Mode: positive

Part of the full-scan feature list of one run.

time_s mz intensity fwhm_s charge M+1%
389 323.634 3.2e3 4 - -
389 602.293 3.0e3 4 - -
389 251.152 3.0e3 4 - -
389 230.638 2.7e3 2 - -
389 691.277 2.6e3 5 - -
389 717.942 2.4e3 2 2 82
389 260.658 1.2e4 4 2 28
389 539.239 4.2e3 3 1 27
389 247.630 3.8e3 4 - -
389 339.118 2.3e3 5 - -
389 332.614 2.3e3 5 - -
390 118.065 1.1e4 4 - -
390 566.314 3.2e3 4 - -
390 426.566 5.3e3 2 - -
390 372.347 2.7e3 4 - -
390 530.323 2.5e3 3 - -
390 448.339 5.6e3 3 - -
391 321.212 1.1e4 1 - -
391 332.334 1.0e4 3 - -
391 198.940 8.9e3 29 - -
391 280.098 8.4e3 2 - -
391 101.951 7.7e3 2 - -
391 151.035 6.3e3 11 - -
391 564.299 3.8e3 4 - -
391 562.242 3.0e3 4 - -
391 167.012 1.2e4 33 - -
391 548.372 5.2e3 3 1 34
391 400.304 4.7e3 13 1 23
391 305.662 4.5e3 3 2 35
391 594.350 4.4e3 3 1 36
391 637.262 2.8e3 5 - -
392 300.992 6.8e3 4 1 16
392 625.390 6.1e3 32 - -
392 363.319 4.2e3 3 - -
392 169.044 2.8e3 1 - -
393 229.139 3.4e3 7 - -
393 82.018 2.7e3 3 - -
393 231.910 2.8e3 3 - -
393 437.197 2.7e3 10 - -
393 399.176 6.8e3 3 - -
